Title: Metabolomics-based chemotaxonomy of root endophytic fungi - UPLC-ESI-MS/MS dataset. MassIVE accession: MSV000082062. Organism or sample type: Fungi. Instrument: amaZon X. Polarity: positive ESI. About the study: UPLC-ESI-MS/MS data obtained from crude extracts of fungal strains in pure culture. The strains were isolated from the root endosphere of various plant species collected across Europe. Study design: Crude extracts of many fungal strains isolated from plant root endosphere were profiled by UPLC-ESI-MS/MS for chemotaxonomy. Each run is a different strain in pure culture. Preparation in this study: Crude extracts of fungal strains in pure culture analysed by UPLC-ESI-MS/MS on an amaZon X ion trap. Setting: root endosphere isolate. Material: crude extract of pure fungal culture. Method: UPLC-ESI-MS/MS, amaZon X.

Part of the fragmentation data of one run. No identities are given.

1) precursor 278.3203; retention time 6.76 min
{109.090:10, 118.092:15, 123.991:9, 133.982:10, 134.963:13, 136.089:12, 138.010:12, 142.025:14, 146.033:9, 149.068:15, 150.037:13, 155.974:15, 157.032:16, 159.043:44, 163.006:9, 169.885:10, 176.089:22, 177.013:21, 187.059:23, 190.059:13, 200.016:27, 201.056:12, 201.939:9, 204.086:55, 205.105:43, 207.937:10, 218.037:41, 222.110:12, 222.883:11, 228.057:57, 229.130:38, 232.037:16, 236.056:9, 246.020:71, 247.053:100, 260.081:11}

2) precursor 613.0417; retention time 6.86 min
{180.061:8, 249.050:2, 250.072:12, 251.012:4, 268.093:17, 269.095:5, 279.291:2, 280.072:14, 298.003:8, 310.084:12, 311.160:5, 312.087:3, 325.189:2, 328.089:100, 329.147:15, 459.142:2, 577.172:8, 578.184:4, 594.680:2, 595.160:24, 596.224:5}

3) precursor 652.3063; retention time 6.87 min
{214.885:4, 223.022:3, 255.050:4, 306.949:11, 316.846:3, 318.958:8, 321.902:3, 322.121:4, 323.898:7, 332.985:4, 334.918:10, 335.890:4, 336.910:8, 350.902:8, 353.096:9, 354.011:9, 360.930:4, 364.908:9, 365.973:19, 366.981:9, 383.056:12, 384.049:7, 389.900:4, 395.948:100, 396.669:5, 396.911:15, 425.095:3, 487.028:4, 488.988:6, 493.065:4, 524.043:8, 524.960:6, 526.010:4, 616.079:5, 621.156:6, 634.058:4}

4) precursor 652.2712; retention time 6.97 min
{290.085:32, 320.078:60, 322.095:31, 336.009:23, 350.104:40, 351.091:22, 353.204:36, 354.031:93, 355.069:51, 356.157:23, 368.121:39, 370.117:21, 383.100:25, 385.133:30, 395.908:21, 489.132:23, 505.041:31, 506.062:21, 523.024:21, 535.112:24, 542.243:23, 589.170:72, 590.113:38, 604.142:23, 605.024:26, 608.109:20, 614.071:34, 617.051:24, 618.066:48, 619.157:62, 620.163:19, 621.102:39, 632.143:30, 633.128:100, 634.128:78, 635.133:62}

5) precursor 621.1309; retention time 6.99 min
{290.054:23, 320.103:87, 321.079:26, 322.104:48, 324.076:40, 337.128:21, 372.116:24, 391.924:47, 447.080:23, 461.087:31, 464.129:22, 475.072:69, 486.025:21, 491.056:30, 492.958:23, 503.118:29, 504.121:24, 505.977:46, 542.214:22, 559.258:24, 560.088:47, 560.320:22, 571.195:22, 574.122:20, 576.162:22, 583.084:21, 584.013:50, 585.090:48, 588.089:26, 589.154:33, 590.096:30, 601.181:34, 602.079:89, 603.187:100, 604.110:54, 605.054:24}

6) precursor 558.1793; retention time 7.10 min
{232.897:13, 470.020:100, 470.983:46, 496.118:35, 497.108:24, 513.011:13, 514.051:25, 515.054:67, 515.369:22, 515.927:15, 516.132:20, 516.720:28, 517.423:23, 518.501:13, 519.078:33, 519.480:19, 520.108:36, 521.078:17, 521.336:13, 522.152:18, 523.081:19, 523.519:18, 526.172:16, 534.326:12, 534.927:21, 535.370:13, 535.641:24, 535.858:16, 536.446:14, 539.266:15, 540.060:33, 540.583:14, 541.047:14, 549.056:16, 551.632:14, 553.305:12}

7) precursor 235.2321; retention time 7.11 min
{122.897:6, 130.899:5, 131.112:6, 133.094:7, 133.991:3, 147.106:8, 151.052:4, 157.022:3, 163.089:11, 165.085:17, 173.040:16, 175.055:11, 176.128:16, 177.006:8, 179.077:19, 189.109:100, 191.107:57, 192.978:31, 206.865:4, 207.062:33, 209.959:3, 213.772:5, 217.058:48, 218.022:3, 220.029:29}

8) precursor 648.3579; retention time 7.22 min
{197.972:2, 208.865:2, 215.022:2, 260.961:3, 263.922:3, 281.928:4, 282.742:2, 283.894:3, 293.856:2, 294.959:2, 307.942:4, 310.825:3, 311.968:6, 319.840:3, 321.879:4, 331.931:3, 332.882:5, 333.917:9, 334.906:17, 335.895:5, 337.978:3, 351.861:2, 356.847:3, 361.878:9, 362.873:6, 364.949:23, 365.921:8, 390.976:3, 391.899:100, 392.914:34, 393.886:5, 439.955:2, 440.925:3, 451.522:2, 488.999:3, 521.065:2}

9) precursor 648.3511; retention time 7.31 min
{211.954:3, 213.938:3, 270.871:2, 283.963:3, 307.943:2, 310.879:5, 311.877:2, 319.926:3, 321.932:5, 330.905:3, 332.947:6, 333.904:7, 334.941:20, 335.981:5, 336.968:3, 351.968:3, 358.862:2, 360.952:6, 361.906:10, 362.934:8, 364.955:13, 365.923:3, 378.962:2, 381.954:4, 389.972:4, 391.911:100, 392.886:30, 393.872:4, 413.032:2, 442.964:3, 458.989:2, 489.016:5, 519.950:7, 521.015:3}

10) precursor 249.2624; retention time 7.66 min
{104.082:19, 104.991:7, 120.145:7, 122.084:33, 135.147:28, 135.991:16, 137.896:7, 139.072:37, 150.022:19, 158.115:13, 163.040:59, 164.016:64, 165.897:26, 172.085:7, 173.004:22, 174.088:25, 178.052:12, 180.022:11, 187.022:12, 190.022:94, 190.102:23, 201.022:11, 203.047:45, 204.060:54, 205.088:100, 206.047:44, 207.008:49, 216.021:12, 217.209:9, 218.022:29, 219.864:7, 220.089:11, 226.116:11, 230.105:32, 230.966:9, 234.044:67}

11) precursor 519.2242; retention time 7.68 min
{270.998:84, 280.121:42, 309.879:25, 319.112:26, 334.931:68, 343.885:21, 347.160:26, 348.854:31, 358.928:58, 360.976:29, 361.916:56, 382.811:20, 387.008:20, 388.080:25, 390.826:33, 391.918:25, 396.883:27, 401.017:21, 415.971:34, 420.944:21, 438.061:30, 440.962:40, 455.059:21, 459.025:32, 470.132:45, 471.018:38, 473.122:44, 482.169:38, 484.078:25, 486.954:89, 488.018:63, 488.944:100, 490.002:30, 500.052:20, 501.035:44, 502.184:71}

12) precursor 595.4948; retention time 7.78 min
{180.076:10, 250.062:15, 280.079:16, 292.145:4, 298.058:11, 298.225:4, 310.119:53, 311.139:7, 328.111:80, 329.088:9, 343.021:10, 359.064:10, 403.101:10, 404.139:4, 405.125:4, 412.191:4, 427.047:5, 430.163:5, 431.086:4, 443.175:4, 459.133:24, 460.153:12, 477.173:48, 478.172:10, 513.203:4, 516.164:3, 541.155:6, 542.205:5, 545.237:13, 546.073:4, 559.090:12, 563.203:5, 576.108:5, 576.511:5, 577.173:100, 578.141:26}

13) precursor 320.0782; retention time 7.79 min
{159.943:4, 160.937:5, 161.976:18, 189.967:66, 191.007:5, 272.037:20, 273.081:3, 287.013:7, 288.061:3, 289.049:10, 290.079:100, 291.077:16, 300.171:2}

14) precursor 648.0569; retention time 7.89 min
{289.997:4, 298.078:4, 311.923:6, 319.108:11, 320.060:7, 328.981:4, 331.943:3, 332.932:3, 334.053:3, 334.987:20, 350.148:100, 351.089:16, 352.074:8, 360.883:2, 361.901:6, 362.861:7, 364.976:13, 379.022:3, 389.895:6, 390.926:4, 391.898:61, 392.891:18, 393.953:3, 435.679:4, 460.951:4, 473.049:3, 488.518:3, 488.962:6, 500.991:2, 515.280:4, 519.121:4, 519.948:3, 563.030:3, 615.166:3, 617.105:5, 629.403:4}

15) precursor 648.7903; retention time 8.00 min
{276.077:2, 290.076:100, 291.084:11, 320.062:6, 328.173:5, 333.885:2, 334.936:5, 339.075:2, 350.108:6, 362.948:2, 391.935:24, 392.886:7, 471.123:4, 489.132:14, 490.020:3, 517.040:2, 519.033:4, 519.973:3, 573.179:2, 581.155:2, 599.068:5, 599.356:3, 600.203:2, 617.153:13, 618.214:3}

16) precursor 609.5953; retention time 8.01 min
{289.005:9, 290.063:7, 343.129:8, 411.152:7, 412.159:10, 415.166:13, 421.223:6, 427.154:5, 428.139:10, 429.182:30, 430.148:8, 443.174:5, 444.143:5, 445.149:12, 446.185:100, 447.156:16, 459.163:18, 460.186:8, 461.164:16, 462.256:7, 475.220:27, 476.225:7, 477.189:34, 478.213:15, 491.206:29, 492.167:11, 493.145:79, 494.174:14, 509.170:12, 545.168:6, 559.201:24, 560.164:10, 577.170:89, 578.165:20, 579.250:4, 591.229:8}

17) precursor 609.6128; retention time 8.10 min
{428.094:22, 429.197:19, 430.157:15, 445.159:28, 446.120:98, 447.144:32, 459.134:17, 461.168:27, 474.200:15, 475.240:45, 477.190:30, 491.104:63, 492.124:11, 492.853:13, 493.138:68, 494.142:16, 510.165:15, 528.126:29, 544.146:15, 545.189:11, 546.099:52, 550.209:40, 559.186:23, 560.188:19, 561.103:12, 562.229:22, 564.075:11, 571.010:23, 572.063:29, 573.193:16, 577.196:100, 578.223:19, 590.121:19, 591.132:89, 592.165:29, 593.174:22}

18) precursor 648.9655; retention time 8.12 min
{275.094:8, 276.134:8, 290.048:38, 291.154:11, 320.055:9, 328.192:11, 333.945:9, 334.912:32, 350.143:23, 361.922:11, 362.887:6, 364.980:11, 365.967:6, 391.884:100, 392.889:30, 412.059:6, 471.046:7, 473.050:6, 489.102:11, 490.093:6, 501.098:23, 502.043:9, 519.070:48, 519.975:15, 521.050:8, 547.062:11, 573.191:6, 601.130:9, 613.076:6, 615.200:7, 617.166:19, 618.089:8, 619.174:7, 629.143:18, 630.065:11, 631.177:7}

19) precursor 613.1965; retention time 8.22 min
{227.921:3, 269.103:2, 292.035:3, 328.112:100, 329.143:16, 403.131:10, 479.108:5, 527.136:2, 559.138:6, 577.142:42, 578.142:11, 595.169:13, 596.156:4}

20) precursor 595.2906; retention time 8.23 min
{180.010:7, 280.059:22, 291.989:5, 298.065:6, 310.098:17, 312.002:6, 325.960:5, 328.108:100, 329.149:13, 342.966:7, 357.085:5, 413.077:11, 441.146:8, 459.099:32, 460.114:7, 477.099:43, 477.864:5, 478.074:7, 479.364:7, 498.250:6, 509.137:6, 513.136:11, 514.098:5, 528.230:5, 541.132:33, 542.151:8, 558.808:6, 559.093:9, 563.232:5, 575.691:6, 575.921:7, 576.104:10, 577.171:67, 578.080:8, 578.312:5, 587.434:7}

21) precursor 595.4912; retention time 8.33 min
{250.096:7, 280.080:10, 298.043:16, 310.180:7, 311.136:5, 328.137:100, 329.085:14, 412.103:5, 413.068:9, 417.096:5, 429.094:4, 445.103:7, 449.109:4, 459.199:14, 460.081:6, 461.170:5, 476.192:4, 477.132:22, 478.036:5, 486.243:4, 531.242:4, 541.183:10, 545.252:16, 546.200:12, 547.315:7, 559.070:13, 560.152:6, 562.158:5, 563.108:9, 564.167:7, 576.185:21, 576.685:4, 577.149:83, 577.683:6, 578.124:27, 579.154:8}

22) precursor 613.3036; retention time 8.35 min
{233.071:5, 280.990:7, 289.057:6, 294.169:6, 309.918:9, 316.144:5, 326.104:8, 328.117:100, 328.927:7, 329.200:12, 432.040:7, 441.290:5, 448.103:6, 459.055:8, 477.066:11, 479.113:6, 484.205:6, 495.156:9, 515.114:6, 549.166:9, 550.294:5, 559.174:10, 563.158:6, 567.498:7, 576.150:15, 576.895:6, 577.145:35, 578.146:17, 579.912:10, 580.417:6, 582.052:8, 593.584:8, 594.262:28, 595.117:49, 596.147:9, 597.335:5}

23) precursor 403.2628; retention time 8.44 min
{245.039:3, 247.046:5, 273.012:9, 291.020:28, 291.961:7, 359.119:100, 360.111:25, 361.197:3, 385.113:11, 386.053:3}

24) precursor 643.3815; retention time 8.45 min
{179.992:3, 228.050:3, 262.053:3, 280.077:18, 281.041:2, 296.181:9, 297.748:3, 298.139:21, 299.006:3, 310.043:4, 328.111:100, 329.092:9, 386.277:3, 444.053:3, 475.276:3, 481.147:3, 489.028:2, 507.095:10, 508.027:4, 523.913:3, 524.852:2, 525.062:3, 526.045:2, 588.967:3, 593.083:7, 596.217:4, 597.098:4, 610.784:6, 611.172:8, 612.130:4, 619.553:3, 624.117:3, 625.091:9, 625.256:4, 626.317:5, 627.142:2}

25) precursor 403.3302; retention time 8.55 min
{245.022:3, 247.050:5, 273.018:8, 291.029:23, 292.064:2, 359.155:100, 360.141:20, 385.084:9, 386.185:2}

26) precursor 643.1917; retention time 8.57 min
{296.151:17, 312.143:18, 313.075:15, 318.028:28, 319.125:18, 320.051:15, 325.093:15, 328.111:54, 346.076:23, 391.932:28, 449.141:19, 493.693:18, 507.088:21, 519.979:20, 523.054:48, 524.066:32, 532.103:16, 543.083:26, 573.070:15, 576.166:29, 589.131:17, 593.243:15, 594.164:22, 595.156:16, 596.082:16, 605.110:21, 606.146:32, 607.141:27, 609.008:16, 609.218:18, 611.219:16, 612.105:17, 623.180:79, 624.181:46, 625.120:100, 626.095:40}

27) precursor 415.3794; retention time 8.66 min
{115.057:3, 117.056:5, 119.090:100, 120.061:8, 127.057:7, 133.064:13, 151.001:5, 217.110:2, 228.899:3, 247.022:8, 259.022:8, 277.072:10, 279.104:4, 295.028:29, 313.089:2, 397.119:16}

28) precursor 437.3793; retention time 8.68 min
{147.136:5, 157.084:6, 158.083:7, 170.085:9, 173.037:7, 183.147:3, 225.050:4, 241.084:4, 242.955:6, 245.069:6, 248.991:5, 251.211:5, 258.990:4, 259.897:6, 260.967:5, 279.179:5, 287.075:9, 295.866:4, 299.053:5, 303.088:100, 304.044:10, 320.076:9, 358.209:4, 377.149:11, 391.214:6, 396.985:6, 405.134:5, 407.101:11, 415.273:4, 415.497:4, 417.370:5, 418.209:14, 419.157:15, 420.013:7, 421.098:3, 429.657:4}

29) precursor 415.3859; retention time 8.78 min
{115.056:3, 117.037:5, 119.099:100, 120.093:8, 126.961:3, 133.024:10, 134.036:2, 247.066:8, 259.007:3, 277.030:12, 278.094:2, 279.069:4, 295.016:29, 296.038:3, 383.116:2, 397.104:22, 398.225:2, 413.678:2}

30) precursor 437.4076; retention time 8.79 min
{173.130:16, 205.123:18, 213.207:15, 225.143:20, 241.147:16, 250.031:20, 269.005:32, 273.075:22, 281.144:22, 286.988:18, 291.155:18, 293.115:20, 303.030:75, 304.173:19, 339.094:29, 342.053:20, 347.068:20, 350.968:100, 352.209:17, 361.025:19, 370.701:18, 377.184:17, 380.139:16, 385.670:19, 391.169:71, 396.817:28, 402.123:37, 403.158:20, 411.219:16, 417.743:16, 418.153:26, 419.233:47, 420.132:88, 420.895:31, 421.139:45, 421.276:27}
